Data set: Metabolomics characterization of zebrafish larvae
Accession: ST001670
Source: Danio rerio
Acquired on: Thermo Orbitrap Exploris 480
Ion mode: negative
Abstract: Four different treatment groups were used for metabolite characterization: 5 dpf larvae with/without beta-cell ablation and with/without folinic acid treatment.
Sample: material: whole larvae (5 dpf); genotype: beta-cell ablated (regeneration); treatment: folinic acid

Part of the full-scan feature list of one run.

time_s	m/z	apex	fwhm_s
132	226.989	8.7e4	5
132	83.025	8.6e4	34
132	82.954	8.5e4	4
132	216.854	8.4e4	10
132	361.163	8.1e4	5
132	215.129	8.0e4	5
132	484.237	7.4e4	12
132	132.900	6.5e4	12
132	158.939	6.5e4	16
132	362.165	6.5e4	12
132	159.894	6.2e4	16
133	311.223	6.5e5	7
133	136.892	4.4e5	16
133	388.156	1.9e5	7
133	370.133	1.6e5	5
133	485.069	1.0e5	8
133	194.046	9.9e4	8
133	519.202	7.3e4	5
133	356.117	7.3e4	9
133	349.144	6.5e4	4
134	227.129	1.6e5	8
134	135.895	1.5e5	14
134	100.934	1.1e5	18
134	153.982	9.0e4	9
134	355.264	8.2e4	10
134	260.060	5.2e5	5
134	164.074	3.3e5	7
134	305.249	2.9e5	10
134	244.138	2.7e5	6
134	350.161	1.9e5	5
134	264.091	1.9e5	7
134	321.063	1.9e5	5
134	299.242	1.1e5	7
134	366.156	1.1e5	5
134	309.041	1.1e5	5
134	215.165	1.0e5	7
134	297.207	9.9e4	9
134	410.222	9.8e4	5
134	144.923	9.2e4	6
134	599.288	8.8e4	3
134	149.994	8.0e4	27
134	268.236	5.8e4	5
134	137.892	5.7e4	5
135	271.228	5.6e5	5
135	291.160	5.6e5	6
135	323.186	5.0e5	5
135	236.096	4.6e5	7
135	256.065	3.6e5	5
135	225.150	3.4e5	9
135	295.155	2.6e5	5
135	185.155	2.3e5	9
135	440.211	2.2e5	8
135	281.176	2.2e5	9
135	359.166	1.5e5	5
135	209.097	1.2e5	5
135	299.187	1.1e5	14
135	164.035	1.1e5	6
135	253.181	1.0e5	6
135	285.126	8.9e4	6
135	257.155	8.2e4	5
135	621.401	8.2e4	10
135	353.161	8.2e4	5
135	288.055	8.0e4	13
135	276.160	6.2e4	3
135	114.020	5.9e4	7
135	131.035	5.6e4	7
136	434.266	6.5e5	5
136	158.061	5.3e5	9
136	197.097	3.7e5	5
136	211.134	3.7e5	7
136	269.176	2.3e5	11
136	371.066	2.1e5	6
136	399.007	1.5e5	5
136	356.084	8.2e4	5
136	210.150	7.3e4	3
136	263.129	5.6e4	5
136	298.239	6.5e5	11
136	356.171	6.1e5	5
136	315.197	4.9e5	7
136	290.050	4.7e5	4
136	293.049	3.3e5	4
136	279.160	3.3e5	8
136	115.004	3.1e5	5
136	366.192	2.9e5	5
136	225.025	2.5e5	6
136	317.212	2.3e5	8
136	241.108	2.1e5	7
136	307.192	2.1e5	7
136	221.082	2.1e5	6
136	630.485	2.0e5	6
136	129.019	1.9e5	6
136	267.160	1.6e5	10
136	339.181	1.4e5	5
136	132.827	1.3e5	6
136	429.250	1.3e5	9
136	369.192	1.2e5	5
136	668.401	1.1e5	4
136	263.165	1.1e5	12
136	213.092	1.0e5	4
136	392.211	1.0e5	12
136	345.032	1.0e5	4
136	289.181	9.7e4	10
136	341.197	9.0e4	8
136	299.223	8.7e4	13
136	285.065	8.7e4	5
136	235.170	8.1e4	12
136	623.417	7.8e4	3
136	631.225	7.7e4	5
136	251.165	7.6e4	14
136	142.957	7.5e4	6
136	249.041	7.0e4	6
136	115.921	6.9e4	6
136	132.823	6.6e4	5
137	241.057	6.3e5	7
137	216.562	4.7e5	5
137	79.030	4.7e5	41
137	388.180	4.3e5	7
137	234.081	4.1e5	8
137	224.027	3.6e5	5
137	616.277	2.8e5	5
137	193.087	2.5e5	7
137	166.040	2.5e5	8
137	282.066	2.5e5	5
137	220.088	2.2e5	5
137	255.103	2.1e5	7
137	324.255	2.0e5	14
137	307.155	1.6e5	9
137	266.070	1.6e5	5
137	149.010	1.3e5	9
137	372.166	1.2e5	5
137	466.229	1.2e5	8
137	315.058	1.1e5	5
137	280.086	9.8e4	3
137	312.190	9.2e4	12
137	219.103	9.0e4	5
137	494.259	8.4e4	8
137	543.263	8.4e4	6
137	227.065	8.2e4	5
137	394.227	7.6e4	11
137	229.144	7.2e4	12
137	237.150	7.1e4	7
137	290.179	7.1e4	5
137	386.177	6.6e4	4
137	315.127	6.1e4	9
137	392.042	6.0e4	3
137	160.038	5.7e4	12
138	403.234	4.3e5	9
138	227.165	3.4e5	11
138	110.976	3.1e5	5
138	120.032	2.9e5	9
138	301.239	1.5e5	9
138	153.128	1.4e5	5
138	151.113	1.3e5	5
138	447.064	1.2e5	8
138	528.069	1.0e5	5
138	152.035	9.5e4	5
138	179.071	9.1e4	6
138	248.044	8.8e4	5
138	201.150	8.0e4	14
138	234.158	7.4e4	5
138	199.018	7.4e4	6
138	146.966	3.6e5	11
138	138.020	1.8e5	4
138	162.914	1.4e5	7
138	179.108	9.3e4	6
138	268.040	8.7e4	3
138	159.919	8.2e4	5
138	124.984	7.3e4	5
138	94.013	7.0e4	11
138	302.088	6.9e4	6
138	147.019	6.2e4	7
138	374.182	5.8e4	6
139	292.123	6.5e5	7
139	347.997	3.6e5	5
139	173.495	3.2e5	5
139	253.087	2.2e5	9
139	315.012	1.8e5	5
139	248.166	1.2e5	6
139	415.234	1.2e5	8
139	257.212	1.0e5	7
139	311.150	7.7e4	9
139	285.171	6.9e4	13
139	337.238	5.7e4	9
140	428.184	6.5e5	5
140	241.145	5.0e5	9
140	211.098	4.0e5	9
140	448.174	3.9e5	5
140	373.045	3.5e5	7
140	332.038	3.0e5	7
140	316.122	2.5e5	5
140	191.108	2.2e5	14
140	454.052	1.7e5	5
140	97.612	1.7e5	4
140	209.118	1.6e5	7
140	554.203	1.4e5	5
140	155.071	1.3e5	11
140	221.118	1.3e5	5
140	315.254	1.2e5	10
140	340.099	1.2e5	3
140	195.103	1.1e5	6
140	388.115	1.0e5	4
140	483.273	9.4e4	4
140	379.118	9.2e4	4
140	188.952	9.0e4	10
140	251.071	9.0e4	5
140	196.134	7.9e4	3
140	167.108	7.6e4	7
140	360.149	7.5e4	6
140	243.087	7.0e4	5
140	252.160	6.6e4	5
140	209.155	6.1e5	7
140	182.046	2.0e5	6
140	243.197	2.0e5	5
140	504.308	8.5e4	5
140	332.117	6.1e4	10
141	431.184	1.6e5	7
141	284.112	1.4e5	6
141	158.993	1.2e5	7
141	280.122	1.1e5	8
141	97.723	8.6e4	5
141	149.024	8.2e4	7
141	190.949	6.9e4	9
142	756.611	6.5e5	11
142	328.043	4.6e5	5
142	300.055	4.6e5	5
142	169.087	4.5e5	7
142	249.088	4.2e5	5
142	852.482	4.1e5	6
142	492.211	3.3e5	7
142	755.608	2.8e5	11
142	263.023	2.5e5	5
142	199.134	2.3e5	13
142	249.023	2.2e5	5
142	452.214	2.0e5	7
142	97.612	1.6e5	4
142	330.138	1.5e5	6
142	252.088	1.5e5	6
142	719.465	1.5e5	11
142	754.604	1.3e5	11
142	784.633	1.3e5	9
142	268.155	9.7e4	8
142	226.145	9.2e4	5
142	325.119	8.5e4	3
142	390.196	8.0e4	13
142	162.056	7.9e4	5
142	475.234	7.0e4	4
142	327.062	6.7e4	4
142	292.159	6.0e4	3
142	284.150	6.0e4	4
142	200.986	5.8e4	9
142	156.963	5.8e4	3
142	160.043	5.7e4	4
142	220.065	5.9e5	7
142	192.067	3.8e5	5
142	336.149	2.0e5	6
142	186.544	1.5e5	6
142	172.958	9.6e4	16
142	202.091	6.8e4	10
142	243.124	6.7e4	9
143	215.020	4.4e5	16
143	401.218	1.2e5	9
143	215.129	7.5e4	5
143	374.164	7.0e4	3
143	196.910	6.6e4	4
143	243.036	6.0e4	3
143	217.144	5.9e4	5
144	180.067	6.3e5	5
144	216.031	3.3e5	5
144	208.047	2.7e5	5
144	255.160	2.5e5	9
144	225.062	2.0e5	6
144	187.134	1.9e5	5
144	178.051	1.5e5	7
144	211.046	1.3e5	5
144	225.008	1.3e5	6
144	173.025	1.0e5	6
144	194.906	7.5e4	18
144	285.134	7.2e4	7
144	136.016	5.9e4	5
144	243.160	5.8e4	13
145	121.030	5.0e5	6
145	241.039	3.6e5	5
145	444.275	1.8e5	6
145	547.294	9.8e4	6
145	301.023	9.3e4	5
145	426.217	7.3e4	5
145	287.045	6.1e4	3
145	169.048	6.1e4	3
145	146.035	5.6e4	6
145	220.030	5.6e4	5
145	299.027	6.1e5	5
145	144.046	4.2e5	4
145	285.207	3.4e5	7
145	306.138	3.3e5	6
145	397.187	1.6e5	5
145	253.075	1.5e5	6
145	380.033	1.4e5	4
145	400.144	1.2e5	5
145	240.045	1.2e5	3
145	229.181	1.1e5	7
145	300.026	1.1e5	5
145	164.035	1.1e5	9
145	318.174	1.1e5	5
145	271.155	9.3e4	11
145	283.255	7.8e4	26
145	284.035	7.6e4	7
145	438.198	7.4e4	5
145	152.043	6.1e4	6
145	210.552	5.9e4	5
145	182.119	5.6e4	3
145	783.629	5.6e4	5
146	127.001	5.2e5	3
146	318.022	4.2e5	4
146	269.249	3.3e5	14
146	503.208	2.5e5	5
146	150.002	2.5e5	5
146	364.180	2.2e5	13
146	354.059	1.8e5	4
146	387.202	1.4e5	7
146	378.196	1.3e5	5
146	334.133	1.3e5	9
146	417.229	1.3e5	5
146	420.116	1.2e5	5
146	830.497	1.1e5	5
146	327.959	1.1e5	3
146	223.077	1.0e5	4
146	313.011	9.9e4	4
146	283.155	6.8e4	15
146	745.503	6.6e4	7
146	304.122	6.5e4	14
146	396.276	6.3e4	3
146	218.082	6.1e4	5
146	135.045	6.0e4	7
147	308.154	6.5e5	7
147	375.202	6.4e5	5
147	227.093	5.4e5	5
147	146.025	4.5e5	4
147	133.992	4.1e5	6
147	154.991	4.0e5	5
147	231.008	2.3e5	5
147	297.171	2.0e5	20
147	422.076	1.5e5	5
147	244.029	1.5e5	7
147	307.264	1.4e5	15
147	444.081	1.4e5	4
147	795.517	1.2e5	9
147	156.988	1.2e5	4
147	489.192	1.2e5	5
147	771.518	9.4e4	8
147	561.379	7.7e4	3
147	535.197	6.7e4	5
147	333.207	6.5e4	13
147	209.082	6.5e4	5
147	271.119	5.5e4	4
147	206.155	1.3e5	6
147	201.113	1.3e5	4
147	153.039	7.5e4	5
147	409.236	6.2e4	3
148	311.071	5.4e5	5
148	425.182	2.1e5	5
148	362.164	1.8e5	3
148	780.481	1.5e5	7
148	279.042	1.3e5	4
148	281.096	1.0e5	6
148	343.213	9.6e4	7
148	119.017	6.8e4	8
149	281.060	2.6e5	5
149	250.959	2.3e5	3
149	498.290	2.1e5	5
149	272.060	2.1e5	3
149	395.207	1.1e5	5
149	270.207	9.8e4	4
149	163.986	9.4e4	6
149	363.992	7.5e4	4
149	152.033	6.3e5	6
149	290.107	5.7e5	9
149	152.030	5.5e5	6
149	407.274	3.0e5	5
149	92.051	2.4e5	6
149	215.165	1.7e5	5
149	771.631	1.6e5	14
149	129.092	1.5e5	5
149	505.187	1.5e5	6
149	373.187	1.2e5	7
149	96.960	1.0e5	8
149	521.218	9.9e4	5
149	327.218	9.6e4	9
149	315.099	8.3e4	3
149	254.096	8.2e4	5
149	643.089	8.1e4	10
149	172.098	7.4e4	5
149	291.135	7.4e4	4
149	89.612	6.9e4	7
149	100.961	6.8e4	6
149	224.804	6.1e4	3
149	179.038	5.8e4	14
150	255.081	2.8e5	6
150	118.043	2.4e5	5
150	211.055	1.9e5	6
150	433.289	1.8e5	6
